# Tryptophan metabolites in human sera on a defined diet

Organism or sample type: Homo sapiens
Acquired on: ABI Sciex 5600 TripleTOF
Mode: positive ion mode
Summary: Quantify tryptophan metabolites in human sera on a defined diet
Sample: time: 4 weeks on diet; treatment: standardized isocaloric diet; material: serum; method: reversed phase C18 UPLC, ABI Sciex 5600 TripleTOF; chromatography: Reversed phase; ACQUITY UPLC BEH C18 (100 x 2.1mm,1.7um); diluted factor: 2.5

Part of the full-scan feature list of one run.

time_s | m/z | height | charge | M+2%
1081 | 268.133 | 5.7e1 | - | -
1081 | 51.013 | 5.6e1 | - | -
1081 | 74.065 | 5.2e1 | - | -
1083 | 493.444 | 1.3e2 | - | -
1083 | 475.435 | 1.2e2 | - | -
1083 | 348.323 | 7.8e1 | - | -
1086 | 214.203 | 5.7e2 | - | -
1086 | 177.146 | 4.6e2 | - | -
1086 | 230.199 | 2.4e2 | - | -
1086 | 197.173 | 1.6e2 | - | -
1086 | 54.036 | 1.1e2 | - | -
1086 | 310.349 | 8.4e1 | - | -
1086 | 301.178 | 7.5e1 | - | -
1086 | 84.051 | 5.7e1 | - | -
1086 | 393.882 | 5.2e1 | - | -
1088 | 394.376 | 3.3e2 | - | -
1088 | 445.371 | 1.2e2 | - | -
1088 | 428.304 | 1.1e2 | - | -
1088 | 369.343 | 9.0e1 | - | -
1088 | 178.176 | 7.0e1 | - | -
1088 | 477.377 | 6.4e1 | - | -
1088 | 295.186 | 5.8e1 | - | -
1090 | 55.045 | 2.8e2 | - | -
1090 | 318.272 | 2.5e2 | - | -
1090 | 384.343 | 1.6e2 | - | -
1090 | 171.116 | 7.6e1 | - | -
1090 | 158.977 | 6.2e1 | - | -
1090 | 193.104 | 4.7e1 | - | -
1093 | 338.380 | 8.4e2 | 1 | 8
1093 | 264.297 | 8.4e2 | 1 | -
1093 | 344.829 | 5.5e2 | - | -
1093 | 352.333 | 4.2e2 | 2 | -
1093 | 457.402 | 3.9e2 | 1 | -
1093 | 380.296 | 3.7e2 | 2 | -
1093 | 308.329 | 3.3e2 | - | -
1093 | 381.295 | 2.5e2 | - | -
1093 | 447.390 | 2.4e2 | 1 | -
1093 | 467.420 | 2.1e2 | - | -
1093 | 367.378 | 2.0e2 | - | -
1093 | 413.371 | 1.9e2 | - | -
1093 | 315.290 | 1.8e2 | - | -
1093 | 381.417 | 1.6e2 | - | -
1093 | 473.413 | 1.5e2 | - | -
1093 | 461.378 | 1.5e2 | - | -
1093 | 433.419 | 1.4e2 | - | -
1093 | 496.478 | 1.4e2 | - | -
1093 | 363.320 | 1.3e2 | - | -
1093 | 368.382 | 1.3e2 | - | -
1093 | 315.794 | 1.2e2 | - | -
1093 | 409.336 | 1.2e2 | - | -
1093 | 379.294 | 1.2e2 | - | -
1093 | 432.440 | 1.2e2 | - | -
1093 | 383.834 | 1.2e2 | - | -
1093 | 496.393 | 1.1e2 | - | -
1093 | 482.094 | 1.0e2 | 3 | -
1093 | 398.385 | 1.0e2 | - | -
1093 | 280.293 | 9.4e1 | - | -
1093 | 301.274 | 9.3e1 | - | -
1093 | 327.241 | 6.3e1 | - | -
1093 | 237.197 | 6.1e1 | - | -
1093 | 253.244 | 5.2e1 | - | -
1093 | 313.309 | 4.7e1 | - | -
1093 | 150.041 | 4.3e1 | - | -
1095 | 124.098 | 4.6e2 | - | -
1095 | 400.816 | 2.6e2 | - | -
1095 | 299.293 | 1.3e2 | - | -
1095 | 378.793 | 1.3e2 | - | -
1095 | 143.972 | 6.2e1 | - | -
1095 | 84.966 | 6.1e1 | - | -
1095 | 158.168 | 5.8e1 | - | -
1097 | 383.337 | 1.4e2 | - | -
1097 | 430.355 | 1.1e2 | - | -
1099 | 319.299 | 8.1e2 | 1 | -
1099 | 331.244 | 7.3e1 | - | -
1099 | 229.167 | 5.7e1 | - | -
1099 | 97.961 | 3.9e1 | - | -
1102 | 287.268 | 1.3e2 | - | -
1102 | 396.375 | 6.7e1 | - | -
1102 | 315.792 | 6.5e1 | - | -
1104 | 324.362 | 5.6e2 | 1 | -
1104 | 175.165 | 2.2e2 | - | -
1104 | 386.394 | 2.0e2 | - | -
1104 | 239.226 | 1.4e2 | - | -
1104 | 384.337 | 8.5e1 | - | -
1104 | 473.403 | 6.1e1 | - | -
1104 | 363.824 | 5.6e1 | - | -
1106 | 211.192 | 7.7e2 | 1 | -
1106 | 337.206 | 7.1e2 | - | -
1106 | 325.248 | 6.2e2 | 1 | -
1106 | 225.208 | 5.9e2 | - | -
1106 | 303.263 | 5.9e2 | 1 | -
1106 | 322.301 | 5.6e2 | 2 | -
1106 | 197.174 | 5.6e2 | - | -
1106 | 193.178 | 5.5e2 | - | -
1106 | 185.172 | 4.7e2 | - | -
1106 | 179.161 | 4.6e2 | - | -
1106 | 183.156 | 4.4e2 | - | -
1106 | 125.143 | 4.3e2 | - | -
1106 | 207.196 | 4.1e2 | 1 | -
1106 | 379.327 | 4.0e2 | - | -
1106 | 139.161 | 3.7e2 | - | -
1106 | 199.190 | 3.7e2 | - | -
1106 | 339.202 | 3.6e2 | - | -
1106 | 111.126 | 3.5e2 | - | -
1106 | 169.139 | 3.5e2 | - | -
1106 | 171.154 | 3.3e2 | - | -
1106 | 319.231 | 3.3e2 | - | -
1106 | 165.143 | 3.1e2 | - | -
1106 | 97.109 | 3.1e2 | - | -
1106 | 153.179 | 2.9e2 | - | -
1106 | 221.250 | 2.5e2 | - | -
1106 | 447.436 | 2.5e2 | - | -
1106 | 181.176 | 2.3e2 | - | -
1106 | 189.183 | 2.3e2 | - | -
1106 | 393.248 | 2.2e2 | - | -
1106 | 157.137 | 2.2e2 | - | -
1106 | 161.148 | 2.1e2 | - | -
1106 | 153.141 | 2.0e2 | - | -
1106 | 143.120 | 2.0e2 | - | -
1106 | 163.164 | 1.9e2 | - | -
1106 | 149.146 | 1.9e2 | - | -
1106 | 377.386 | 1.6e2 | - | -
1106 | 221.213 | 1.6e2 | - | -
1106 | 155.121 | 1.6e2 | - | -
1106 | 95.093 | 1.6e2 | - | -
1106 | 91.061 | 1.6e2 | - | -
1106 | 266.284 | 1.5e2 | - | -
1106 | 109.110 | 1.5e2 | - | -
1106 | 121.112 | 1.3e2 | - | -
1106 | 135.129 | 1.3e2 | - | -
1106 | 123.127 | 1.1e2 | - | -
1106 | 352.210 | 1.0e2 | - | -
1106 | 236.262 | 1.0e2 | - | -
1106 | 448.400 | 1.0e2 | - | -
1106 | 137.145 | 1.0e2 | - | -
1106 | 203.200 | 9.7e1 | - | -
1106 | 81.076 | 9.1e1 | - | -
1106 | 442.350 | 7.9e1 | - | -
1106 | 381.794 | 7.9e1 | - | -
1106 | 309.240 | 6.6e1 | - | -
1106 | 350.288 | 6.0e1 | - | -
1106 | 389.307 | 5.9e1 | - | -
1109 | 236.193 | 1.8e2 | - | -
1109 | 139.124 | 1.2e2 | - | -
1109 | 125.106 | 1.1e2 | - | -
1109 | 477.449 | 8.2e1 | - | -
1111 | 273.199 | 1.1e2 | - | -
1111 | 239.265 | 7.5e1 | - | -
1111 | 312.362 | 5.0e1 | - | -
1113 | 136.124 | 1.8e2 | - | -
1113 | 123.109 | 1.5e2 | - | -
1113 | 375.268 | 1.3e2 | - | -
1113 | 136.073 | 1.0e2 | - | -
1113 | 164.160 | 8.1e1 | - | -
1113 | 349.325 | 7.5e1 | - | -
1113 | 261.157 | 6.7e1 | - | -
1113 | 411.315 | 6.5e1 | - | -
1113 | 393.880 | 5.6e1 | - | -
1113 | 74.065 | 5.2e1 | - | -
1113 | 84.050 | 5.0e1 | - | -
1116 | 441.350 | 4.4e2 | - | -
1116 | 342.240 | 3.6e2 | 2 | -
1116 | 385.374 | 3.1e2 | - | -
1116 | 366.415 | 3.1e2 | - | -
1116 | 430.432 | 2.6e2 | - | -
1116 | 356.840 | 2.6e2 | - | -
1116 | 445.383 | 2.2e2 | - | -
1116 | 463.396 | 2.0e2 | - | -
1116 | 402.313 | 1.9e2 | - | -
1116 | 221.177 | 1.8e2 | - | -
1116 | 349.223 | 1.8e2 | - | -
1116 | 421.376 | 1.7e2 | - | -
1116 | 357.190 | 1.6e2 | - | -
1116 | 234.115 | 1.5e2 | - | -
1116 | 367.341 | 1.5e2 | - | -
1116 | 308.282 | 1.3e2 | - | -
1116 | 437.461 | 1.2e2 | - | -
1116 | 354.342 | 1.1e2 | - | -
1116 | 220.203 | 9.8e1 | - | -
1116 | 296.291 | 8.1e1 | - | -
1116 | 383.340 | 7.4e1 | - | -
1116 | 311.182 | 6.7e1 | - | -
1118 | 477.496 | 1.5e2 | - | -
1118 | 417.420 | 1.1e2 | - | -
1118 | 241.279 | 9.9e1 | - | -
1118 | 283.208 | 8.4e1 | - | -
1118 | 473.410 | 7.5e1 | - | -
1118 | 421.811 | 6.6e1 | - | -
1118 | 327.114 | 6.5e1 | - | -
1118 | 445.421 | 4.7e1 | - | -
1120 | 401.315 | 1.4e2 | - | -
1120 | 491.434 | 1.0e2 | - | -
1122 | 308.330 | 2.9e2 | - | -
1122 | 336.364 | 2.2e2 | - | -
1122 | 261.174 | 1.9e2 | - | -
1122 | 419.366 | 1.2e2 | - | -
1122 | 451.426 | 8.8e1 | - | -
1122 | 413.371 | 7.2e1 | - | -
1122 | 182.980 | 3.7e1 | - | -
1125 | 495.465 | 1.5e2 | - | -
